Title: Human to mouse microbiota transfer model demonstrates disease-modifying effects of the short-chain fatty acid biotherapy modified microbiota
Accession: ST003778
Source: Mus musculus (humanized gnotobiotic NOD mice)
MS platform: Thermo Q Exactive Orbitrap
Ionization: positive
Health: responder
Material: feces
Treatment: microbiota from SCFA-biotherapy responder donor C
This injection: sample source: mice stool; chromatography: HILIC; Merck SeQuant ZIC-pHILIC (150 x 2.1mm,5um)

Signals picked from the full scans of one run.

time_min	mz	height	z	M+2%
9.35	252.1086	1.6e6	-	-
9.35	492.1840	1.0e6	-	-
9.37	208.0644	2.6e6	-	-
9.37	269.1497	2.0e6	-	-
9.37	225.0872	1.6e6	-	-
9.37	291.1075	1.3e6	-	-
9.37	232.0610	9.9e5	-	-
9.38	168.0329	2.1e6	-	-
9.38	269.0975	1.9e6	-	-
9.38	267.1208	1.9e6	-	-
9.38	254.1141	1.2e6	-	-
9.38	320.1606	9.9e5	-	-
9.40	262.1654	4.8e6	1	-
9.40	111.0442	2.8e6	-	-
9.40	126.0221	1.6e6	-	-
9.40	247.1160	1.2e6	-	-
9.40	364.1867	1.1e6	-	-
9.40	383.1455	1.0e6	-	-
9.41	227.1281	1.6e6	-	-
9.41	178.0718	9.8e5	-	-
9.43	215.0674	3.6e6	-	-
9.43	186.1130	1.5e6	-	-
9.44	326.1225	3.5e6	-	-
9.44	334.0925	2.4e6	-	-
9.44	347.1579	1.8e6	-	-
9.44	209.0539	1.7e6	-	-
9.44	188.1287	1.4e6	-	-
9.44	196.0836	1.3e6	-	-
9.44	209.1182	1.1e6	-	-
9.44	282.1201	1.1e6	-	-
9.46	295.1277	4.6e6	-	-
9.46	355.1859	4.0e6	1	-
9.46	274.1489	2.9e6	-	-
9.46	339.1545	2.2e6	-	-
9.46	113.0347	2.0e6	-	-
9.46	324.1445	1.9e6	-	-
9.46	374.2371	1.6e6	-	-
9.46	255.0978	1.5e6	-	-
9.46	380.1344	1.2e6	-	-
9.46	110.0602	1.1e6	-	-
9.46	278.1026	1.0e6	-	-
9.48	100.0758	1.8e6	-	-
9.48	313.0895	1.4e6	-	-
9.48	188.0381	1.3e6	-	-
9.48	277.0856	1.2e6	-	-
9.48	233.0925	9.5e5	-	-
9.49	152.0709	3.4e6	-	-
9.49	244.0816	1.6e6	-	-
9.49	336.1561	1.3e6	-	-
9.49	303.1347	1.3e6	-	-
9.49	295.1045	1.2e6	-	-
9.49	359.1586	1.1e6	-	-
9.49	269.1372	9.3e5	-	-
9.51	162.0765	4.1e6	-	-
9.51	225.1237	3.5e6	-	-
9.51	270.1333	3.4e6	-	-
9.51	224.1034	2.8e6	-	-
9.51	379.1711	1.5e6	-	-
9.51	394.1621	1.5e6	-	-
9.51	382.2085	1.1e6	-	-
9.51	247.1543	1.1e6	-	-
9.51	147.0849	1.1e6	-	-
9.51	376.1714	9.8e5	-	-
9.52	396.1920	1.7e6	-	-
9.52	385.1721	1.1e6	-	-
9.52	377.1708	1.0e6	-	-
9.52	288.1241	1.0e6	-	-
9.54	274.1291	4.3e6	-	-
9.54	308.1146	2.0e6	-	-
9.54	233.1135	1.5e6	-	-
9.55	310.1498	1.4e6	-	-
9.55	229.1358	1.3e6	-	-
9.55	192.1235	1.1e6	-	-
9.57	314.1213	2.7e6	-	-
9.57	272.1258	2.5e6	-	-
9.57	229.1788	2.2e6	-	-
9.57	338.1460	1.6e6	-	-
9.57	250.0937	1.4e6	-	-
9.57	257.1017	1.3e6	-	-
9.57	518.2102	1.0e6	-	-
9.58	231.1608	2.9e6	-	-
9.58	387.1760	2.4e6	-	-
9.58	264.1449	1.6e6	-	-
9.58	320.1975	1.3e6	-	-
9.58	424.1742	1.2e6	-	-
9.60	436.1834	2.4e6	-	-
9.60	205.1188	2.1e6	-	-
9.60	166.0504	1.7e6	-	-
9.60	481.3030	1.4e6	-	-
9.60	412.1673	1.1e6	-	-
9.60	164.0379	1.0e6	-	-
9.61	309.1448	3.7e6	-	-
9.61	120.0658	1.7e6	-	-
9.61	345.1659	1.7e6	-	-
9.61	266.1139	1.5e6	-	-
9.61	235.1081	1.4e6	-	-
9.61	264.1092	1.3e6	-	-
9.61	132.0658	1.2e6	-	-
9.61	251.1394	9.7e5	-	-
9.63	238.0828	3.3e6	-	-
9.63	189.0876	1.3e6	-	-
9.63	229.1937	1.3e6	-	-
9.63	374.2062	1.2e6	-	-
9.63	250.1077	1.0e6	-	-
9.63	400.1603	9.3e5	-	-
9.64	303.1556	2.3e6	-	-
9.64	228.1236	1.7e6	-	-
9.64	241.0819	1.3e6	-	-
9.64	410.1575	1.1e6	-	-
9.66	390.1873	2.1e6	1	-
9.66	100.0394	1.4e6	-	-
9.67	249.0859	1.6e6	-	-
9.69	247.1083	4.7e6	-	-
9.69	292.1402	3.3e6	-	-
9.69	278.0643	1.6e6	-	-
9.69	286.0924	1.6e6	-	-
9.69	217.0716	1.5e6	-	-
9.69	172.0609	1.2e6	-	-
9.69	178.0714	9.6e5	-	-
9.70	238.0713	2.0e6	-	-
9.70	330.2141	2.0e6	-	-
9.70	231.1344	1.8e6	-	-
9.70	178.1080	1.5e6	-	-
9.70	247.0816	1.3e6	-	-
9.70	295.1852	1.0e6	-	-
9.70	300.1068	9.4e5	-	-
9.72	203.1032	2.6e6	-	-
9.72	212.1040	2.1e6	-	-
9.72	170.0928	1.2e6	-	-
9.72	317.1344	1.1e6	-	-
9.72	423.1853	1.1e6	-	-
9.72	219.1064	9.4e5	-	-
9.72	279.1709	9.2e5	-	-
9.73	212.1398	1.4e6	-	-
9.73	168.0772	1.2e6	-	-
9.73	181.0977	1.1e6	-	-
9.73	264.0733	1.0e6	-	-
9.75	177.0663	1.3e6	-	-
9.75	310.1293	9.4e5	-	-
9.76	586.1773	3.1e6	1	-
9.76	344.1829	1.9e6	-	-
9.76	166.1073	1.3e6	-	-
9.76	243.0974	1.1e6	-	-
9.76	149.0812	1.1e6	-	-
9.78	222.0790	2.6e6	-	-
9.78	202.0717	1.9e6	-	-
9.79	232.1185	4.5e6	-	-
9.79	138.0551	2.3e6	-	-
9.79	134.0815	1.8e6	-	-
9.79	293.1236	1.5e6	-	-
9.79	141.1138	1.4e6	-	-
9.79	321.1448	9.5e5	-	-
9.79	306.1811	9.4e5	-	-
9.81	154.0978	5.0e6	-	-
9.81	214.1191	1.9e6	-	-
9.81	298.1287	1.6e6	-	-
9.81	377.1350	1.3e6	-	-
9.81	314.1729	1.3e6	-	-
9.81	191.1031	1.2e6	-	-
9.81	178.0538	1.1e6	-	-
9.81	376.1719	1.0e6	-	-
9.81	117.0548	9.7e5	-	-
9.81	318.1187	9.6e5	-	-
9.81	291.1339	9.5e5	-	-
9.82	210.1131	2.6e6	-	-
9.82	351.1554	1.2e6	-	-
9.82	196.1085	1.1e6	-	-
9.82	344.1327	1.1e6	-	-
9.82	341.1481	1.0e6	-	-
9.82	372.1602	9.3e5	-	-
9.84	260.0669	4.7e6	-	-
9.84	154.0868	3.7e6	-	-
9.84	222.1132	1.1e6	-	-
9.85	305.1712	3.3e6	-	-
9.85	167.0378	3.1e6	-	-
9.85	350.2076	1.0e6	-	-
9.85	175.1166	9.3e5	-	-
9.87	164.0746	2.7e6	-	-
9.87	113.0347	2.6e6	-	-
9.87	259.0799	1.7e6	-	-
9.87	389.2399	1.3e6	-	-
9.87	209.1287	1.0e6	-	-
9.88	319.1510	2.2e6	-	-
9.88	161.0925	1.8e6	-	-
9.88	307.0964	1.1e6	-	-
9.88	329.0846	1.0e6	-	-
9.88	171.0655	9.7e5	-	-
9.90	286.1283	4.9e6	-	-
9.90	392.1819	3.2e6	-	-
9.90	171.1132	2.8e6	-	-
9.90	245.0771	1.8e6	-	-
9.90	103.0543	1.5e6	-	-
9.90	131.0494	1.5e6	-	-
9.90	417.2461	1.1e6	-	-
9.90	378.1187	1.0e6	-	-
9.90	415.1810	9.4e5	-	-
9.90	439.1726	9.3e5	-	-
9.91	357.1654	1.2e6	-	-
9.93	129.1049	4.0e6	-	-
9.93	167.0824	2.7e6	-	-
9.93	126.0664	2.0e6	-	-
9.93	285.1204	1.3e6	-	-
9.93	263.1026	1.2e6	-	-
9.93	371.1459	1.1e6	-	-
9.93	554.2029	9.8e5	-	-
9.94	270.1095	4.3e6	1	-
9.94	237.1602	3.3e6	-	-
9.94	183.0770	2.0e6	-	-
9.94	234.1534	1.9e6	-	-
9.94	149.0601	1.4e6	-	-
9.94	166.1013	1.3e6	-	-
9.94	268.0810	1.3e6	-	-
9.94	383.1819	1.3e6	-	-
9.94	306.1185	1.3e6	-	-
9.94	332.1712	1.2e6	-	-
9.94	118.0653	1.1e6	-	-
9.94	444.1877	1.1e6	-	-
9.94	280.1044	1.0e6	-	-
9.94	315.1051	1.0e6	-	-
9.94	468.2536	1.0e6	-	-
9.94	201.1239	9.8e5	-	-
9.96	166.0632	1.4e6	-	-
9.96	381.1661	1.3e6	-	-
9.96	355.1492	1.0e6	-	-
9.96	414.1398	1.0e6	-	-
9.97	312.1094	2.1e6	-	-
9.97	208.0610	1.2e6	-	-
9.97	397.1609	1.1e6	-	-
9.99	426.2243	2.8e6	1	-
9.99	277.1167	2.7e6	-	-
9.99	309.1812	1.7e6	-	-
9.99	201.0959	1.7e6	-	-
9.99	379.1931	1.3e6	-	-
9.99	451.2562	1.3e6	-	-
9.99	266.1249	1.2e6	-	-
9.99	400.1590	1.1e6	-	-
9.99	211.0715	9.8e5	-	-
10.01	389.1232	2.4e6	-	-
10.01	407.1539	2.3e6	-	-
10.01	175.1233	1.6e6	-	-
10.01	208.0833	1.4e6	-	-
10.01	291.1197	9.5e5	-	-
10.01	218.1223	9.2e5	-	-
10.02	206.0664	4.1e6	-	-
10.02	190.0982	3.4e6	-	-
10.02	455.1169	2.8e6	-	-
10.02	230.9939	1.9e6	-	-
10.02	150.0765	1.1e6	-	-
10.02	371.1129	9.6e5	-	-
10.04	127.0392	2.1e6	-	-
10.04	229.1440	1.6e6	-	-
10.04	193.0976	1.3e6	-	-
10.04	247.1545	1.2e6	-	-
10.04	273.1169	9.8e5	-	-
10.05	423.1869	9.6e5	-	-
10.05	222.1132	9.5e5	-	-
10.07	252.9759	1.4e6	-	-
10.08	199.1082	2.6e6	-	-
10.08	186.1129	2.5e6	-	-
10.08	542.3431	1.7e6	-	-
10.08	411.1057	1.3e6	-	-
10.10	224.1145	4.1e6	-	-
10.10	497.1347	2.5e6	-	-
10.10	329.1340	1.5e6	-	-
10.11	184.0973	3.7e6	-	-
10.11	200.1288	2.3e6	-	-
10.11	137.0271	2.1e6	-	-
10.11	316.1012	1.0e6	-	-
10.11	300.1569	9.8e5	-	-
10.13	296.1345	4.7e6	-	-
10.13	541.3396	3.9e6	-	-
10.13	195.0880	2.9e6	-	-
10.13	358.1623	2.4e6	-	-
10.13	282.0978	1.9e6	-	-
10.13	452.1650	1.4e6	-	-
10.13	352.1514	1.3e6	-	-
10.13	243.1072	1.2e6	-	-
10.13	294.0961	1.1e6	-	-
10.13	238.1551	1.1e6	-	-
10.13	356.0747	1.0e6	-	-
10.13	137.0567	9.9e5	-	-
10.16	304.1646	2.8e6	-	-
10.16	138.0432	2.6e6	-	-
10.16	294.1197	2.5e6	-	-
10.16	337.1389	2.5e6	-	-
10.16	112.0593	1.1e6	-	-
10.16	137.0610	9.7e5	-	-
10.17	371.1809	1.2e6	-	-
10.19	307.1320	4.8e6	1	-
10.19	114.0663	4.4e6	-	-
10.19	112.0411	1.3e6	-	-
10.19	350.1831	1.3e6	-	-
10.19	386.1190	9.7e5	-	-
10.19	331.0993	9.5e5	-	-
10.20	247.0801	1.1e6	-	-
10.20	119.0355	1.1e6	-	-
10.22	565.1561	3.1e6	-	-
10.23	204.0510	3.0e6	-	-
10.23	275.1970	1.7e6	-	-
10.23	341.1324	1.6e6	-	-
10.23	542.2580	1.3e6	-	-
10.23	279.1708	1.1e6	-	-
10.23	111.0555	9.9e5	-	-
10.23	454.1942	9.7e5	-	-
10.25	113.0478	2.3e6	-	-
10.25	276.1081	1.9e6	-	-
10.25	477.1712	1.5e6	-	-
10.25	329.1647	1.2e6	-	-
10.25	216.1342	1.1e6	-	-
10.25	306.1552	1.0e6	-	-
10.26	296.1497	3.6e6	-	-
10.26	204.1030	3.2e6	-	-
10.26	285.1213	1.1e6	-	-
10.26	209.1288	1.0e6	-	-
10.26	541.1568	9.5e5	-	-
10.28	222.0881	3.1e6	-	-
10.28	112.0628	1.3e6	-	-
10.28	277.1399	1.2e6	-	-
10.28	184.1083	1.1e6	-	-
10.28	157.0974	1.1e6	-	-
10.29	199.0718	1.9e6	-	-
10.29	112.0426	1.3e6	-	-
10.29	430.1803	1.3e6	-	-
10.29	566.1589	1.1e6	-	-
10.31	249.1083	2.4e6	-	-
10.31	258.1454	1.3e6	-	-
10.31	387.1916	1.1e6	-	-
10.31	357.1649	1.1e6	-	-
10.32	115.0867	4.0e6	-	-
10.32	175.0258	2.6e6	-	-
10.32	447.2163	1.9e6	-	-
10.32	572.1513	1.6e6	-	-
10.32	192.1236	1.5e6	-	-
10.32	416.1563	1.5e6	-	-
10.32	218.0930	1.5e6	-	-
10.32	306.1819	1.3e6	-	-
10.32	330.1519	9.9e5	-	-
10.34	325.1392	4.4e6	-	-
10.34	223.0720	4.0e6	-	-
10.34	178.0614	3.8e6	-	-
10.34	176.0182	1.7e6	-	-
10.34	335.1452	1.3e6	-	-
10.34	328.1246	1.3e6	-	-
10.34	354.2032	1.1e6	-	-
10.34	243.0971	1.0e6	-	-
10.35	318.1669	2.8e6	-	-
10.35	231.0978	2.6e6	-	-
10.35	196.0045	2.5e6	-	-
10.35	399.0839	2.0e6	-	-
10.35	266.1869	1.7e6	-	-
10.35	491.2510	1.7e6	-	-
10.35	536.1958	1.6e6	-	-
10.37	204.1130	3.8e6	-	-
10.37	212.1040	3.1e6	-	-
10.37	167.5995	2.9e6	-	-
10.37	239.1138	2.8e6	-	-
10.37	329.1470	2.0e6	-	-
10.37	291.1557	1.7e6	-	-
10.37	307.1497	1.2e6	-	-
10.37	207.0947	1.2e6	-	-
10.37	424.1835	1.2e6	-	-
10.37	232.0818	1.1e6	-	-
10.37	181.0974	1.1e6	-	-
10.37	284.1609	9.7e5	-	-
10.38	334.1914	2.2e6	-	-
10.38	314.1215	1.1e6	-	-
10.38	266.1748	1.1e6	-	-
10.40	309.1444	2.8e6	-	-
10.40	310.1408	1.5e6	-	-
10.40	218.0485	1.4e6	-	-
10.40	512.1863	1.1e6	-	-
10.40	377.1017	1.0e6	-	-
10.41	304.1201	2.6e6	-	-
10.41	309.1065	2.5e6	-	-
10.41	155.0456	2.2e6	-	-
10.41	232.1295	1.7e6	-	-
10.41	132.0658	1.6e6	-	-
10.41	157.0611	1.5e6	-	-
10.41	273.1172	1.3e6	-	-
10.41	204.0065	1.3e6	-	-
10.41	248.1029	1.2e6	-	-
10.41	305.1170	1.2e6	-	-
10.41	349.1431	1.2e6	-	-
10.41	336.1554	1.1e6	-	-
10.41	288.1277	1.1e6	-	-
10.43	236.1497	2.2e6	-	-
10.43	392.1380	1.9e6	-	-
10.43	165.0761	1.6e6	-	-
10.43	173.0924	1.4e6	-	-
10.43	221.0926	1.3e6	-	-
10.43	172.0608	1.1e6	-	-
10.43	316.1381	9.5e5	-	-
10.45	348.1450	3.7e6	-	-
10.45	138.0189	1.7e6	-	-
10.45	220.0828	1.3e6	-	-
10.45	431.1528	1.2e6	-	-
10.46	285.1077	4.4e6	-	-
10.46	323.1238	2.8e6	-	-
10.46	260.1608	2.1e6	-	-
10.46	289.1187	1.8e6	-	-
